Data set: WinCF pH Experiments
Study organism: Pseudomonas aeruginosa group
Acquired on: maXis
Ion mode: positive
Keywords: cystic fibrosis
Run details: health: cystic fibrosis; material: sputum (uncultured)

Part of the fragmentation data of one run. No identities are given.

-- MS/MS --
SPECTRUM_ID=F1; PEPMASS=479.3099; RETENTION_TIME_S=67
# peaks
* 97.975 7
* 127.092 7
* 129.101 8
* 130.071 9
* 148.075 69
* 149.078 21
* 156.076 19
* 157.055 7
* 158.075 7
* 159.072 8
* 166.084 36
* 167.089 20
* 173.096 11
* 174.131 7
* 178.101 8
* 222.106 8
* 222.146 70
* 222.189 8
* 223.149 17
* 224.149 9
* 231.094 7
* 240.158 100
* 241.165 29
* 243.151 7
* 260.199 7
* 271.044 9
* 288.933 9
* 313.020 7
* 331.205 7
* 335.200 8
* 347.973 7
* 363.084 8
* 404.139 9
* 405.948 8
* 406.797 9
* 409.094 7

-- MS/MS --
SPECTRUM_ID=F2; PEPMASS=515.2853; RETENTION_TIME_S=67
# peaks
* 110.068 10
* 113.069 8
* 120.077 7
* 130.063 11
* 142.016 9
* 148.076 22
* 150.053 8
* 166.086 42
* 167.087 8
* 185.100 11
* 211.119 7
* 212.134 7
* 222.029 10
* 222.147 100
* 223.148 7
* 229.087 14
* 240.157 76
* 240.200 10
* 241.164 18
* 253.145 9
* 270.142 10
* 275.134 7
* 283.127 8
* 290.100 8
* 325.105 10
* 336.059 7
* 348.957 8
* 349.109 7
* 366.977 11
* 374.086 10
* 390.219 7
* 392.118 7
* 404.195 7
* 417.060 9
* 429.064 8
* 494.948 10

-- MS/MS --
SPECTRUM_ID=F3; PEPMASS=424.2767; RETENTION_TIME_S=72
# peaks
* 48.065 11
* 120.077 12
* 127.088 11
* 130.063 10
* 133.054 14
* 147.075 11
* 148.075 100
* 149.078 25
* 150.082 13
* 165.823 10
* 166.086 93
* 167.086 10
* 169.090 10
* 173.036 14
* 179.007 10
* 181.068 11
* 183.844 14
* 186.037 13
* 198.902 10
* 200.140 14
* 216.096 12
* 217.080 11
* 222.146 55
* 223.186 11
* 224.155 12
* 228.143 14
* 240.158 43
* 241.162 11
* 244.134 11
* 262.133 10
* 266.103 15
* 302.112 12
* 303.108 13
* 321.075 10
* 358.862 11
* 384.200 10

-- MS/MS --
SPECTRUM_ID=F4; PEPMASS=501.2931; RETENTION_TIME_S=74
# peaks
* 101.068 11
* 142.949 8
* 148.075 12
* 149.076 11
* 162.077 12
* 166.089 13
* 167.087 11
* 169.100 13
* 180.881 9
* 182.078 10
* 194.794 18
* 222.157 8
* 222.898 13
* 228.095 9
* 240.049 8
* 240.147 11
* 240.169 20
* 256.130 9
* 262.140 100
* 263.141 22
* 273.143 11
* 284.943 10
* 317.920 10
* 323.166 14
* 332.078 14
* 334.946 9
* 339.179 10
* 346.925 9
* 351.017 13
* 356.201 9
* 362.059 15
* 394.176 9
* 412.676 16
* 458.971 10
* 459.184 10
* 499.132 11

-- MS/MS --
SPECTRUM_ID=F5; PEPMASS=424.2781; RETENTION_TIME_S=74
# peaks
* 62.958 9
* 98.030 13
* 103.054 9
* 120.064 7
* 120.084 5
* 127.088 9
* 129.101 8
* 136.888 6
* 140.142 15
* 144.163 6
* 148.074 100
* 149.076 18
* 154.940 6
* 163.075 10
* 166.085 53
* 166.130 10
* 167.091 10
* 167.111 5
* 168.119 7
* 182.078 6
* 199.073 8
* 209.054 9
* 222.148 68
* 222.187 11
* 240.158 48
* 240.190 9
* 241.162 9
* 268.941 9
* 290.165 9
* 304.151 6
* 306.109 8
* 332.136 7
* 336.836 6
* 340.854 6
* 365.684 7
* 369.193 7

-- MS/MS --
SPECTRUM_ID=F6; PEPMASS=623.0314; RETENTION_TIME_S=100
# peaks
* 111.076 13
* 129.099 18
* 170.029 13
* 220.059 18
* 249.063 11
* 249.791 10
* 267.955 16
* 272.989 12
* 279.059 13
* 286.903 16
* 331.958 14
* 355.935 11
* 357.080 13
* 370.045 12
* 387.335 13
* 389.192 13
* 391.037 15
* 395.064 14
* 406.958 12
* 414.965 18
* 415.966 13
* 430.086 19
* 457.656 16
* 472.241 11
* 476.987 15
* 477.222 23
* 477.997 29
* 505.838 12
* 526.261 12
* 540.006 43
* 541.002 18
* 541.999 11
* 558.013 17
* 594.293 13
* 607.228 12
* 623.028 100

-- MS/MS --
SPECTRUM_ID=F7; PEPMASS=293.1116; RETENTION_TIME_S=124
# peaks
* 65.028 15
* 121.068 16
* 129.106 11
* 133.064 28
* 133.084 14
* 133.102 14
* 136.075 21
* 151.084 15
* 160.018 13
* 161.058 100
* 162.064 23
* 164.092 11
* 165.053 10
* 170.138 12
* 180.069 15
* 182.091 10
* 185.005 12
* 186.010 15
* 188.029 15
* 188.062 13
* 191.023 13
* 201.002 11
* 202.046 11
* 202.088 13
* 205.115 10
* 234.903 14
* 239.092 15
* 244.137 10
* 246.254 13
* 248.944 16
* 249.088 14
* 250.938 12
* 256.159 11
* 266.082 18
* 271.120 13
* 281.041 14

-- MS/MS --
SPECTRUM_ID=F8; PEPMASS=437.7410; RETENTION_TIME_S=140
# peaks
* 46.950 14
* 110.048 12
* 126.050 11
* 127.087 100
* 128.094 13
* 155.080 67
* 156.082 12
* 161.089 10
* 171.117 11
* 194.126 12
* 206.926 9
* 215.135 13
* 224.133 12
* 244.125 57
* 244.168 9
* 253.144 24
* 283.168 18
* 284.182 12
* 288.953 12
* 299.038 11
* 302.973 10
* 312.186 14
* 312.689 13
* 336.289 10
* 337.091 10
* 337.194 10
* 349.179 10
* 355.927 12
* 360.185 12
* 361.216 14
* 361.703 11
* 380.224 28
* 381.232 13
* 385.237 14
* 396.241 11
* 414.232 13

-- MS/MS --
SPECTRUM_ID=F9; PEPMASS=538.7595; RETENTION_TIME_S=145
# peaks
* 127.086 41
* 128.096 13
* 146.839 13
* 147.076 20
* 155.080 32
* 173.939 15
* 198.981 11
* 209.091 13
* 216.081 15
* 224.132 12
* 235.116 17
* 244.129 100
* 245.128 15
* 246.114 16
* 252.144 15
* 276.121 13
* 295.182 12
* 299.066 16
* 331.151 12
* 357.142 12
* 360.695 13
* 366.210 10
* 371.155 12
* 378.652 10
* 410.176 15
* 413.694 14
* 437.738 10
* 454.228 14
* 461.742 15
* 462.238 23
* 470.998 17
* 477.243 31
* 480.218 14
* 499.229 11
* 535.264 11
* 535.908 11

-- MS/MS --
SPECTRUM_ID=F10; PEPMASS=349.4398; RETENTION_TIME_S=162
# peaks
* 96.044 29
* 97.068 32
* 101.069 30
* 106.068 56
* 113.056 29
* 126.093 28
* 129.103 100
* 130.050 28
* 130.102 29
* 133.063 31
* 134.070 40
* 134.830 31
* 136.074 43
* 141.066 56
* 156.075 59
* 195.089 28
* 199.130 28
* 202.111 31
* 203.101 35
* 207.104 30
* 210.961 29
* 212.136 44
* 226.149 58
* 227.107 35
* 232.145 28
* 232.824 31
* 244.164 32
* 245.017 28
* 245.161 28
* 253.829 35
* 254.158 44
* 273.765 32
* 295.174 51
* 323.191 47
* 324.142 32
* 340.200 30

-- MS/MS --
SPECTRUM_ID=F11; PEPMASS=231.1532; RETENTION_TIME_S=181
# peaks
* 97.101 3
* 105.033 7
* 107.050 7
* 110.070 5
* 111.074 3
* 116.071 4
* 120.083 5
* 121.064 3
* 130.065 5
* 131.052 4
* 131.074 3
* 133.053 10
* 141.108 3
* 147.070 3
* 148.075 100
* 149.077 14
* 150.083 3
* 152.046 4
* 158.997 3
* 166.085 12
* 168.091 3
* 172.953 3
* 202.104 3

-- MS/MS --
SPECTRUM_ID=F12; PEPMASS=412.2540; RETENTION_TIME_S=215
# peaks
* 107.049 16
* 110.073 58
* 120.080 37
* 121.087 16
* 129.102 38
* 145.810 18
* 156.077 23
* 173.128 21
* 176.127 20
* 194.129 17
* 195.113 16
* 197.123 19
* 197.164 18
* 198.121 16
* 201.125 27
* 207.124 18
* 225.122 35
* 225.151 21
* 226.130 23
* 226.151 16
* 227.113 100
* 227.140 23
* 227.174 20
* 228.116 31
* 235.127 18
* 242.181 27
* 243.129 27
* 251.149 33
* 276.217 17
* 285.269 20
* 301.184 19
* 332.204 16
* 340.196 43
* 347.736 16
* 351.257 16
* 400.702 18
